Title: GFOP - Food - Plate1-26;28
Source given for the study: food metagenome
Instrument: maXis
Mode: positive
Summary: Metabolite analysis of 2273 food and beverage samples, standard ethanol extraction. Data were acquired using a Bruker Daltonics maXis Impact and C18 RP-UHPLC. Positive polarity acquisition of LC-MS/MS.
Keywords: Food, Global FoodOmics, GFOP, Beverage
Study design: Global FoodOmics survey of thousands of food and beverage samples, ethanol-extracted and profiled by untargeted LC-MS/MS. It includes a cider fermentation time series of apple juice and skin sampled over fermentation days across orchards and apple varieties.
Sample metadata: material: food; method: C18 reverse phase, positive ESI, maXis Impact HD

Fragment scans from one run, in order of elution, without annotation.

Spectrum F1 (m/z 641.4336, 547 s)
303.141 28
304.147 9
641.432 100

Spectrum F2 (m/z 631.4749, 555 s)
631.312 1
631.477 100

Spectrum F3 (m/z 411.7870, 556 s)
86.096 7
123.079 5
125.000 23
135.081 5
175.112 5
179.143 15
180.146 6
184.072 100
185.080 6
303.231 15
304.234 5
305.244 5

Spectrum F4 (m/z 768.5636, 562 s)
184.073 3
195.003 1
514.338 1
768.561 100

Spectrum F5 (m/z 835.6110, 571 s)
184.075 3
573.494 2
575.495 2
835.613 100

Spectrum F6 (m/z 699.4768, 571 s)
184.073 6
573.491 4
575.504 11
577.526 7
599.506 10
601.504 6
603.529 5
699.479 100

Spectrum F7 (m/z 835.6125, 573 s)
184.071 5
573.492 3
575.513 1
835.613 100

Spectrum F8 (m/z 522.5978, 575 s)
184.071 2
381.326 2
522.597 100

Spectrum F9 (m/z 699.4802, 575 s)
131.085 5
276.266 17
355.301 6
384.325 100
385.326 21
386.336 4
401.354 43
402.355 11
502.464 9
520.471 7
665.598 43
666.601 15
667.605 5
699.477 45

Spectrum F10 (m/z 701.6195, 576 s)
244.227 18
276.268 80
277.269 16
294.279 11
340.284 13
384.326 100
385.329 26
401.352 48
402.356 14
502.462 22
520.474 15
665.598 36
666.600 17
699.476 16

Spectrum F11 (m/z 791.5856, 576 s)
184.073 16
280.267 4
298.272 6
646.608 4
664.625 44
665.629 20
666.629 6
791.585 100

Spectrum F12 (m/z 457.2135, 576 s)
142.064 7
196.086 4
219.094 6
246.101 100
247.107 27
441.189 11
442.186 5
455.373 7
457.215 11

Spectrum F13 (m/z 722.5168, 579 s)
99.117 1
135.113 2
148.993 2
169.197 2
184.073 3
595.471 2
597.493 2
599.490 2
601.521 2
722.516 100

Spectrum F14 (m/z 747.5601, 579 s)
148.998 1
184.074 1
573.492 4
574.499 1
575.500 1
579.535 1
747.560 100

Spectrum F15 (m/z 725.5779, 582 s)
133.087 31
148.996 57
151.113 43
169.194 49
183.043 31
213.222 42
277.219 35
589.440 39
589.480 100
597.490 46
600.506 34
601.516 35
722.513 65
723.520 52

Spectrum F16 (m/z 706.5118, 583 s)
108.085 13
117.091 8
184.073 7
577.508 5
703.531 100
703.634 5
704.536 53

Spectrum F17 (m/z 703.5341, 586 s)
115.074 1
117.090 1
184.072 1
384.326 1
575.505 2
576.528 1
577.515 1
602.528 1
604.537 1
703.534 100

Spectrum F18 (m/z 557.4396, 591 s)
557.438 100

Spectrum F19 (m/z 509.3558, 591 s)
133.087 7
507.328 6
509.355 100

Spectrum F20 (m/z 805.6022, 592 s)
184.070 3
185.076 1
736.537 1
805.601 100

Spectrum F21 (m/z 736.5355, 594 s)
108.086 1
184.074 1
306.273 1
736.534 100

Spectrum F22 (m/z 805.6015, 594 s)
184.072 4
341.188 1
400.204 1
736.538 4
737.540 1
763.480 1
770.473 1
771.485 1
805.600 100

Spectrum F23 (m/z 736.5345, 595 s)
117.091 1
120.966 1
164.008 5
184.073 2
306.278 1
571.477 2
572.477 1
593.451 3
594.462 2
597.488 2
598.497 1
691.435 2
734.470 3
736.534 100

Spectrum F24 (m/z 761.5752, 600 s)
184.071 4
262.251 1
298.272 1
575.507 1
617.511 1
632.570 1
664.622 1
665.624 1
757.513 1
758.015 7
758.523 4
759.036 1
759.548 1
761.575 100

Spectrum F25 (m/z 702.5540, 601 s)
184.073 63
238.252 16
250.252 100
251.256 21
252.268 13
264.268 27
492.479 12
504.481 36
505.482 15
522.490 22
575.505 21
577.516 15
698.954 42
699.456 35

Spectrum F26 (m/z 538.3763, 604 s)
203.052 6
282.277 16
299.306 6
426.795 5
535.331 6
536.326 7
536.614 56
538.377 100

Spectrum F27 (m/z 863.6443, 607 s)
184.073 1
229.925 1
264.272 1
488.121 2
597.489 2
679.490 1
787.056 2
806.382 1
824.396 2
825.403 2
842.395 1
863.644 100

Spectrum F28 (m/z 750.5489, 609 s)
750.398 1
750.549 100

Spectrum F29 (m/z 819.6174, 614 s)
184.073 20
355.206 3
585.499 3
631.570 5
690.656 4
691.638 4
750.552 9
751.555 4
815.564 3
816.069 10
816.559 11
817.061 3
817.577 6
819.618 100

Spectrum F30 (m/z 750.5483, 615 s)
120.965 13
148.994 2
164.008 24
425.202 3
439.222 2
585.490 21
586.493 8
607.470 24
608.473 10
705.444 15
706.449 7
747.849 2
748.488 34
750.548 100

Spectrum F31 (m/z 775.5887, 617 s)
148.997 2
184.074 6
185.076 1
195.003 3
601.525 1
631.566 1
632.565 1
653.532 1
773.573 1
775.592 100

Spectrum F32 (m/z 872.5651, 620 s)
158.081 5
176.091 5
220.036 7
263.239 6
599.504 100
600.508 44
601.512 12
818.536 5
872.561 5

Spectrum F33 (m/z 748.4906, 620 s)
120.965 24
148.997 13
164.008 100
184.072 28
585.489 47
586.497 19
607.468 63
608.475 33
609.488 8
705.446 35
706.456 9
745.501 7
746.846 10
748.493 69

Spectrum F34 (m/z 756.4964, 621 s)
184.073 100
185.076 7
631.566 5
754.537 10
756.493 21

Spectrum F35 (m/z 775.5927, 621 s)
123.113 2
146.973 3
175.148 3
184.072 19
195.004 4
263.235 2
359.256 4
593.462 3
631.572 3
639.498 8
717.454 3
772.538 2
773.540 2
775.591 100

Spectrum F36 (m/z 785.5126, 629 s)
87.045 2
184.071 11
211.210 2
276.267 2
417.249 2
547.466 11
548.485 3
625.482 3
659.593 2
664.622 9
762.471 2
762.516 2
763.012 3
785.515 100

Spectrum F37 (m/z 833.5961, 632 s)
117.090 80
175.135 62
186.123 50
389.253 58
447.292 85
490.140 72
505.334 100
561.489 49
563.383 67
573.486 76
621.422 84
679.465 53
737.510 56
800.390 70

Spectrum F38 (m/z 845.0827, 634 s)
117.087 1
157.105 2
184.072 2
186.121 1
263.236 1
329.201 1
447.291 3
563.377 1
600.509 1
621.417 1
738.529 1
795.530 1
843.555 8
845.082 100

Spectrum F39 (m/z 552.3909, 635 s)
259.240 6
262.254 12
276.271 21
277.269 8
354.300 5
550.633 53
552.393 100

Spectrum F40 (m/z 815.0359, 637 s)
184.072 4
475.286 2
533.331 2
573.483 5
574.498 3
591.370 2
599.508 3
686.609 7
687.615 4
765.501 2
791.532 5
792.038 3
812.610 6
815.036 100

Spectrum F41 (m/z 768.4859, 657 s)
109.101 7
245.230 6
263.236 15
337.277 7
338.964 8
340.959 7
473.163 21
475.159 11
597.489 15
599.503 100
600.508 45
601.509 15
602.504 7
765.513 10

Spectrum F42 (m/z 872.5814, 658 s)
87.046 3
99.080 2
261.177 2
417.238 3
475.285 4
533.331 7
591.375 3
649.415 3
707.454 4
765.499 4
766.499 3
823.547 3
870.580 2
872.577 100

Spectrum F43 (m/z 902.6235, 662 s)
186.124 3
447.299 2
505.339 2
563.380 3
564.373 2
621.421 3
737.493 2
795.543 2
902.624 100

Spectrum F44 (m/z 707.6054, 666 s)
547.475 2
705.491 14
705.599 5
705.991 10
707.608 100

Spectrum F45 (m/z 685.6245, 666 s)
384.327 62
385.329 21
386.341 100
387.343 23
401.353 30
403.367 20
404.366 7
513.250 7
547.477 22
647.372 11
667.619 21
668.617 15
683.480 44
683.984 36

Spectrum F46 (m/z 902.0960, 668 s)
157.127 2
229.139 2
417.244 2
475.290 3
533.328 2
591.365 3
599.507 2
649.409 3
707.450 2
879.088 2
881.581 2
899.112 2
900.124 2
902.097 100

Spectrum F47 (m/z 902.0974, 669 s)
87.044 2
200.119 2
417.241 2
475.283 2
533.344 1
591.378 3
599.507 2
649.418 3
650.402 2
707.452 3
765.496 3
766.503 1
823.538 2
902.098 100

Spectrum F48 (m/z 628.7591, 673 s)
389.249 3
505.339 5
628.760 100

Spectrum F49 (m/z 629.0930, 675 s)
447.285 4
474.315 6
530.376 4
554.370 3
586.432 4
621.413 3
629.095 100

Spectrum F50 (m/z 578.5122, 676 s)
575.390 5
578.513 100

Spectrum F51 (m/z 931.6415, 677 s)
99.082 3
157.120 2
200.120 2
417.245 3
447.296 2
475.289 2
533.322 2
591.375 2
599.505 2
649.416 2
762.510 3
763.516 2
929.667 2
931.634 100

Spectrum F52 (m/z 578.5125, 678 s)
575.409 4
578.512 100

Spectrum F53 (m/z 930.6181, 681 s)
120.966 3
164.007 11
475.293 3
599.511 3
621.481 8
649.401 2
719.460 8
720.467 3
762.505 25
763.512 10
764.521 3
765.501 3
928.147 2
930.619 100

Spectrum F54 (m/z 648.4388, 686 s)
291.230 3
337.106 4
389.251 2
409.269 3
505.330 2
621.412 2
648.440 100

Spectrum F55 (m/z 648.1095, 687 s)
313.196 2
337.101 4
438.796 2
447.297 2
467.311 3
505.345 2
525.858 2
646.466 2
648.105 100

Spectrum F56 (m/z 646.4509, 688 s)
342.215 63
389.251 61
409.269 79
438.279 73
447.295 74
505.329 100
563.375 87
643.438 79

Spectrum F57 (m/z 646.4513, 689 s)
186.123 59
233.177 100
380.248 62
389.249 68
409.270 70
467.315 73
632.091 96
643.455 67

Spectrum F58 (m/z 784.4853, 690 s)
117.090 3
167.979 7
184.074 27
185.077 4
185.989 4
325.208 5
439.220 5
504.249 12
505.252 3
599.498 4
641.515 8
781.564 3
782.488 5
784.488 100

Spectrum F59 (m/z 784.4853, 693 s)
167.978 8
184.073 32
185.079 5
185.986 4
305.247 4
325.211 7
439.216 5
504.246 5
505.253 4
781.553 5
784.485 100

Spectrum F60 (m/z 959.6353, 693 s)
157.122 3
309.280 4
417.243 3
591.367 3
649.412 3
707.459 6
765.498 3
957.172 2
957.666 4
959.641 100
